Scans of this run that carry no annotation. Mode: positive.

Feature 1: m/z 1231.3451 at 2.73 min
468.102 (19), 482.118 (40), 483.126 (19), 496.134 (19), 497.141 (67), 498.149 (100), 511.157 (50), 542.139 (31), 556.154 (41), 557.161 (16), 570.170 (23), 571.177 (17), 615.167 (99), 1231.346 (66)

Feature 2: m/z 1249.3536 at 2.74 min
468.102 (13), 482.118 (26), 483.126 (17), 496.134 (12), 497.142 (52), 498.149 (100), 511.157 (31), 542.139 (21), 556.154 (27), 557.162 (34), 570.170 (14), 615.167 (55), 616.175 (30), 1231.346 (71)

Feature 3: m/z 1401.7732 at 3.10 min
483.126 (6), 497.142 (15), 498.149 (73), 557.162 (59), 616.175 (100), 617.177 (2), 657.202 (4), 799.240 (2), 1401.773 (65)

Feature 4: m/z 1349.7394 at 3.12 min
149.973 (4), 483.126 (6), 497.142 (13), 498.149 (66), 499.153 (2), 557.162 (60), 616.175 (100), 617.178 (3), 657.202 (4), 799.240 (2), 1349.742 (69)

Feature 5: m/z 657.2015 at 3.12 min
61.907 (5), 70.065 (2), 86.097 (4), 110.072 (2), 184.074 (3), 468.102 (3), 482.119 (3), 483.127 (10), 497.142 (28), 498.150 (48), 557.163 (72), 616.176 (100), 657.206 (2)

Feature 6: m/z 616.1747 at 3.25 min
61.907 (4), 468.103 (3), 482.118 (3), 483.126 (11), 497.142 (27), 498.150 (44), 557.163 (69), 616.176 (100)

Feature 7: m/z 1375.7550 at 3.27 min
152.864 (4), 483.126 (6), 497.142 (13), 498.149 (67), 499.152 (4), 557.162 (60), 558.165 (4), 616.175 (100), 617.178 (6), 618.180 (3), 657.202 (4), 1375.756 (69)

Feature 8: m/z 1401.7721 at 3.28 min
483.126 (6), 497.142 (14), 498.149 (72), 557.162 (63), 616.175 (100), 617.178 (2), 657.202 (4), 1401.772 (67)

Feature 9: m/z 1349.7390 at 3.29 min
149.973 (4), 483.126 (5), 497.142 (12), 498.149 (64), 499.152 (3), 557.162 (58), 558.166 (2), 616.175 (100), 617.177 (4), 657.202 (5), 799.241 (2), 1349.742 (72)

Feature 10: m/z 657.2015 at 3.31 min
61.907 (5), 184.073 (2), 468.104 (3), 482.119 (2), 483.127 (11), 497.142 (27), 498.150 (55), 557.163 (75), 616.176 (100), 657.202 (3)

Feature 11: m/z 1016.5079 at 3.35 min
483.126 (6), 497.142 (13), 498.150 (42), 557.163 (46), 616.176 (100), 657.203 (4)

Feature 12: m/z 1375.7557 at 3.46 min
152.864 (4), 483.126 (6), 484.133 (2), 497.142 (13), 498.149 (67), 499.152 (6), 500.156 (2), 557.162 (60), 558.166 (5), 616.175 (100), 617.178 (9), 618.181 (5), 657.203 (5), 1375.755 (79)

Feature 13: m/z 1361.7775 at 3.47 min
483.126 (5), 497.142 (13), 498.149 (69), 499.153 (4), 557.162 (59), 558.166 (3), 614.180 (2), 616.175 (100), 617.178 (6), 657.202 (5), 799.240 (4), 1361.776 (64)

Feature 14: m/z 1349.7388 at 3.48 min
149.973 (4), 483.127 (7), 497.142 (12), 498.149 (66), 499.152 (3), 557.163 (57), 558.166 (3), 616.176 (100), 617.178 (4), 657.201 (5), 799.244 (2), 1349.742 (78)

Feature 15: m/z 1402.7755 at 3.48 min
155.866 (5), 483.126 (6), 484.130 (5), 497.142 (12), 498.149 (63), 499.153 (38), 557.162 (48), 558.165 (35), 616.176 (72), 617.178 (59), 657.204 (3), 658.205 (3), 799.241 (3), 1402.776 (100)

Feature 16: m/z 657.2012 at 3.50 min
61.908 (4), 67.055 (2), 184.074 (3), 468.103 (3), 482.120 (3), 483.126 (12), 497.142 (28), 498.150 (52), 557.163 (75), 616.176 (100), 657.201 (3)

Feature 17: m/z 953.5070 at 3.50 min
70.066 (3), 84.081 (4), 86.097 (4), 110.071 (7), 120.081 (2), 129.103 (3), 184.074 (3), 483.127 (5), 497.142 (13), 498.150 (40), 557.163 (49), 616.176 (100), 657.203 (5)

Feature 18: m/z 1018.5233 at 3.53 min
483.126 (5), 497.142 (10), 498.149 (39), 557.163 (45), 616.175 (100), 657.202 (4)

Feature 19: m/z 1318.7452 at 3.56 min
184.073 (6), 483.124 (5), 484.130 (6), 497.142 (12), 498.149 (75), 499.152 (48), 557.162 (56), 558.165 (43), 616.175 (100), 617.178 (86), 657.203 (5), 658.203 (3), 799.240 (22), 800.244 (28)

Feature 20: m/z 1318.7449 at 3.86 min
104.106 (3), 483.126 (5), 484.132 (4), 497.141 (12), 498.149 (77), 499.153 (50), 557.163 (59), 558.165 (45), 616.175 (100), 617.178 (88), 657.203 (4), 658.207 (5), 799.241 (24), 800.244 (30)

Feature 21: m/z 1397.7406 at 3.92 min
483.127 (5), 497.142 (12), 498.150 (58), 557.163 (55), 614.180 (2), 616.176 (100), 657.203 (5), 1397.743 (74)

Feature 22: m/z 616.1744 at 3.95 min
61.907 (5), 468.103 (3), 482.121 (3), 483.126 (11), 497.142 (29), 498.150 (47), 557.163 (80), 616.176 (100)

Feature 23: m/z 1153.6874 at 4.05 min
483.125 (4), 497.142 (10), 498.150 (40), 557.163 (45), 616.176 (100), 657.203 (6)

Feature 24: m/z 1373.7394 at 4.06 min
483.126 (6), 496.153 (3), 497.142 (14), 498.150 (72), 557.163 (64), 614.179 (3), 616.176 (100), 657.202 (6), 799.234 (2), 1373.742 (70)

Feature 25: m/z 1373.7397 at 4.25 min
483.127 (6), 496.150 (2), 497.142 (15), 498.150 (67), 557.163 (60), 616.176 (100), 657.203 (5), 799.245 (2), 1373.742 (76)

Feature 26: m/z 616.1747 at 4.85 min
61.907 (4), 82.066 (4), 233.061 (3), 250.253 (7), 262.254 (6), 264.269 (6), 468.105 (3), 482.120 (5), 483.127 (13), 497.142 (37), 498.150 (61), 557.163 (84), 557.251 (3), 616.176 (100)

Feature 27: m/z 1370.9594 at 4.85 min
147.117 (2), 251.046 (8), 327.078 (56), 383.140 (24), 439.203 (39), 495.265 (71), 551.328 (14), 607.391 (20), 663.453 (100), 708.510 (20)

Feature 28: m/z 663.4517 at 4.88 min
55.030 (3), 57.071 (50), 91.055 (7), 147.117 (7), 153.070 (3), 233.036 (4), 251.046 (17), 327.077 (100), 383.140 (62), 439.203 (69), 495.265 (58), 551.328 (75), 607.391 (73), 663.452 (20)

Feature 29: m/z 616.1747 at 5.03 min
61.905 (3), 61.908 (5), 468.099 (3), 482.120 (5), 483.127 (11), 484.138 (2), 497.142 (37), 497.213 (3), 498.149 (52), 536.143 (2), 557.075 (2), 557.163 (87), 557.253 (2), 616.176 (100)

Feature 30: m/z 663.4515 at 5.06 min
57.071 (48), 91.055 (6), 147.117 (8), 233.036 (4), 251.046 (16), 307.110 (4), 327.078 (100), 383.140 (72), 439.203 (85), 495.266 (58), 551.329 (85), 607.295 (6), 607.390 (84), 663.454 (25)

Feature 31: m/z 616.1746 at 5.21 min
61.908 (3), 240.279 (2), 468.103 (2), 482.119 (5), 483.127 (13), 484.136 (2), 497.141 (32), 497.211 (2), 498.149 (49), 557.075 (2), 557.163 (83), 576.436 (2), 616.176 (100)

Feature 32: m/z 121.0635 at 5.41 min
81.045 (100), 93.045 (2), 93.070 (2), 94.066 (2), 106.040 (3), 121.064 (70)

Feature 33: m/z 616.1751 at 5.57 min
61.907 (5), 468.105 (3), 482.116 (3), 483.126 (13), 497.142 (35), 498.149 (52), 557.162 (77), 616.175 (100)

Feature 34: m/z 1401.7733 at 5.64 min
483.126 (7), 497.142 (15), 498.149 (76), 557.163 (61), 616.175 (100), 617.178 (2), 657.202 (4), 799.240 (2), 1401.773 (87)

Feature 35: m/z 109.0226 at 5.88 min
67.055 (4), 70.942 (4), 71.941 (3), 74.998 (6), 77.002 (10), 84.003 (2), 86.007 (100), 88.953 (2), 89.009 (3), 95.012 (16), 98.014 (21), 109.023 (15)

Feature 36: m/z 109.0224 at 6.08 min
70.942 (3), 74.998 (2), 77.002 (11), 86.007 (100), 88.953 (3), 95.012 (12), 98.014 (6), 109.023 (9)

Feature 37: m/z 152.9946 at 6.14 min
70.942 (75), 83.050 (11), 88.953 (28), 89.002 (17), 98.008 (12), 110.035 (30), 111.044 (5), 111.968 (100), 112.018 (11), 117.960 (4), 128.045 (8), 129.979 (38), 130.017 (5), 152.995 (19)

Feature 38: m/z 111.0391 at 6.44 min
56.965 (6), 60.045 (3), 77.013 (3), 78.999 (4), 83.061 (3), 87.004 (9), 88.005 (100), 97.010 (70), 100.011 (5), 106.015 (4)

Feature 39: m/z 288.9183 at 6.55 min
56.966 (16), 84.960 (95), 90.977 (80), 102.971 (13), 163.909 (14), 164.916 (12), 179.903 (19), 181.918 (49), 220.934 (40), 237.908 (100), 247.892 (17), 255.918 (24), 265.903 (88), 283.912 (14)

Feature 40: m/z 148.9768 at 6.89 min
65.039 (4), 93.070 (4), 95.049 (4), 103.054 (2), 105.034 (100), 121.029 (4), 121.040 (2), 121.966 (3)

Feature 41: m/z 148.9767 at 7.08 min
53.039 (2), 65.039 (2), 79.055 (2), 93.070 (5), 95.049 (6), 103.054 (2), 105.034 (100), 121.029 (4), 121.966 (3)

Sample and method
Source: Golden Syrian hamster
Acquired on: Q Exactive Plus
Treatment: antibiotics
Method: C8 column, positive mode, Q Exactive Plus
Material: spleen
Health: infected with Leishmania donovani
Project: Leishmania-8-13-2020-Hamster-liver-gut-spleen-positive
